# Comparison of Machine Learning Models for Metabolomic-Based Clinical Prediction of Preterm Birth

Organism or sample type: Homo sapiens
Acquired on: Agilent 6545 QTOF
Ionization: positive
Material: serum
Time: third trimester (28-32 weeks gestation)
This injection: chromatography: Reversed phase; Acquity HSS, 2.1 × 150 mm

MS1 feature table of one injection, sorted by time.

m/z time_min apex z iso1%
193.084 3.86 2.8e3 - -
505.300 3.86 1.2e3 - -
270.130 3.86 1.2e3 - -
236.091 3.86 7.6e2 - -
203.043 3.87 1.9e3 - -
490.250 3.87 1.5e3 - -
556.308 3.87 1.0e3 1 41
262.105 3.87 8.7e2 - -
545.292 3.88 3.9e3 - -
483.255 3.88 2.1e3 1 30
185.115 3.88 1.9e3 - -
285.129 3.88 2.7e3 1 14
269.147 3.88 1.2e3 - -
524.282 3.88 8.2e2 - -
287.109 3.88 8.1e2 - -
278.136 3.89 1.1e3 - -
256.154 3.89 2.4e3 1 14
134.546 3.89 8.8e2 - -
122.053 3.89 8.1e2 - -
273.063 3.89 8.1e2 - -
138.091 3.90 3.7e3 - -
171.065 3.90 3.4e3 - -
196.096 3.90 2.1e3 - -
257.135 3.90 1.4e3 - -
215.028 3.90 1.0e3 - -
307.127 3.90 8.7e2 - -
125.523 3.90 7.0e2 - -
212.128 3.90 5.0e3 1 13
253.154 3.90 3.3e3 1 16
129.091 3.90 6.9e2 - -
191.044 3.91 1.5e3 - -
151.073 3.91 1.3e3 - -
529.293 3.91 1.1e3 1 25
446.224 3.91 7.0e2 - -
233.126 3.91 2.4e3 - -
330.177 3.91 1.6e3 1 18
104.536 3.91 1.6e3 - -
359.166 3.92 3.0e3 - -
310.127 3.92 7.5e2 - -
243.119 3.92 3.7e3 1 12
179.127 3.92 1.9e3 - -
240.158 3.92 1.0e3 - -
374.203 3.93 4.7e3 1 15
246.169 3.93 2.1e3 - -
197.128 3.93 1.9e3 - -
208.094 3.93 1.4e3 - -
125.107 3.94 2.7e3 - -
88.039 3.94 1.8e3 - -
224.127 3.94 7.2e2 - -
147.041 3.94 4.8e3 1 7
404.214 3.94 2.6e3 - -
191.030 3.94 1.6e3 - -
289.124 3.95 2.1e3 - -
148.562 3.95 9.6e2 - -
181.122 3.95 9.2e2 - -
521.294 3.95 7.5e2 - -
121.534 3.95 1.2e3 - -
241.068 3.95 9.2e2 - -
160.133 3.95 7.1e2 - -
255.170 3.95 6.7e2 - -
247.078 3.96 3.2e3 1 14
344.226 3.96 1.0e3 - -
194.117 3.96 9.0e2 - -
77.038 3.96 7.6e2 - -
101.020 3.96 4.1e3 - -
105.033 3.96 3.0e3 - -
206.012 3.96 2.0e3 - -
124.076 3.96 1.9e3 - -
176.067 3.96 1.4e3 - -
141.034 3.96 7.3e2 - -
170.081 3.97 3.6e3 - -
214.045 3.97 1.2e3 - -
80.507 3.97 1.2e3 - -
119.523 3.97 7.7e2 - -
291.166 3.97 3.5e3 1 18
211.057 3.97 1.6e3 - -
163.038 3.97 1.2e3 - -
543.277 3.97 9.5e2 1 33
203.028 3.98 1.8e3 - -
499.250 3.98 7.6e2 - -
125.031 3.98 7.0e2 - -
238.105 3.98 6.8e2 - -
515.282 3.99 4.1e3 1 24
589.318 3.99 2.4e3 1 30
218.138 3.99 1.3e3 - -
229.141 3.99 9.0e2 - -
686.371 3.99 7.7e2 1 37
283.114 3.99 1.5e3 - -
269.138 3.99 1.4e3 - -
323.195 3.99 1.4e3 1 21
165.091 3.99 9.7e2 - -
423.197 3.99 8.9e2 - -
375.137 3.99 7.3e2 - -
233.077 3.99 7.0e2 - -
764.429 4.00 1.5e3 - -
137.534 4.00 9.9e2 - -
360.194 4.00 7.2e2 - -
289.152 4.00 6.7e2 - -
189.013 4.00 2.9e3 - -
559.308 4.00 2.1e3 1 28
158.048 4.00 1.9e3 2 15
265.104 4.00 1.4e3 1 22
631.328 4.00 7.1e2 - -
257.099 4.01 4.2e3 1 12
151.073 4.01 1.1e3 - -
501.266 4.01 7.4e2 - -
175.034 4.01 5.6e3 1 8
657.364 4.01 2.0e3 - -
386.203 4.01 1.2e3 - -
204.159 4.01 1.2e3 - -
305.147 4.01 1.1e3 - -
297.129 4.01 1.0e3 - -
363.161 4.02 1.4e3 1 19
312.141 4.02 7.9e2 - -
261.068 4.02 7.2e2 - -
557.293 4.02 6.9e2 - -
307.161 4.02 6.8e2 - -
255.120 4.03 5.2e3 - -
253.104 4.03 3.6e3 1 12
728.382 4.03 2.1e3 1 35
700.387 4.04 2.6e3 1 36
287.145 4.04 1.2e3 1 31
147.030 4.04 1.1e3 - -
198.110 4.04 7.2e2 - -
667.376 4.05 1.1e3 - -
196.058 4.05 3.2e3 - -
251.088 4.05 1.7e3 - -
128.070 4.05 7.8e2 - -
213.073 4.06 5.0e3 1 10
189.050 4.06 2.5e3 - -
218.076 4.06 1.1e3 - -
183.033 4.06 8.9e2 - -
174.112 4.06 2.5e3 - -
463.289 4.06 7.7e2 - -
97.065 4.07 1.8e3 - -
155.106 4.07 1.3e3 - -
284.184 4.07 1.2e3 - -
165.048 4.08 2.2e3 1 14
524.282 4.08 1.6e3 1 43
235.070 4.08 9.8e2 - -
366.237 4.09 3.0e3 1 17
248.127 4.09 1.1e3 - -
616.367 4.09 8.6e2 - -
95.085 4.10 1.7e3 - -
100.075 4.10 1.6e3 - -
115.040 4.10 1.0e3 - -
541.298 4.10 4.7e3 1 28
197.114 4.10 3.1e3 1 11
169.085 4.10 1.8e3 - -
361.181 4.10 1.5e3 - -
128.106 4.10 7.8e2 - -
594.324 4.11 1.8e3 1 39
275.079 4.11 1.4e3 - -
219.098 4.11 1.2e3 - -
839.449 4.11 1.1e3 - -
227.125 4.11 2.0e3 - -
640.359 4.11 1.6e3 1 25
127.039 4.11 1.2e3 - -
654.347 4.11 1.1e3 1 34
113.023 4.11 1.0e3 - -
612.334 4.11 8.2e2 - -
254.174 4.11 8.1e2 - -
185.078 4.12 5.7e3 1 10
317.206 4.12 4.2e3 1 16
289.124 4.12 2.0e3 1 14
441.245 4.12 1.5e3 1 28
255.083 4.12 8.4e2 - -
167.032 4.12 8.0e2 - -
292.153 4.12 1.3e3 - -
161.560 4.12 1.1e3 - -
121.101 4.12 8.7e2 - -
351.189 4.12 8.1e2 - -
288.179 4.12 7.9e2 - -
243.138 4.13 9.2e2 - -
127.056 4.13 1.9e3 - -
260.165 4.13 1.3e3 - -
116.106 4.13 8.2e2 - -
211.143 4.13 7.4e2 - -
286.106 4.13 7.2e2 - -
243.083 4.14 1.1e3 - -
61.007 4.14 9.0e2 - -
186.068 4.14 7.3e2 - -
344.193 4.15 3.6e3 - -
209.128 4.15 2.6e3 1 15
95.049 4.15 1.3e3 - -
601.318 4.15 1.3e3 1 31
153.090 4.15 8.8e2 - -
251.124 4.15 4.7e3 - -
203.139 4.15 3.0e3 1 11
163.073 4.16 3.0e3 1 13
141.091 4.16 1.0e3 - -
245.186 4.17 3.0e3 1 16
112.533 4.17 1.2e3 - -
99.080 4.17 9.9e2 - -
221.128 4.17 5.6e3 1 12
366.237 4.17 5.2e3 1 18
189.050 4.17 3.2e3 - -
127.074 4.17 1.8e3 - -
183.033 4.17 1.4e3 - -
205.084 4.17 1.2e3 - -
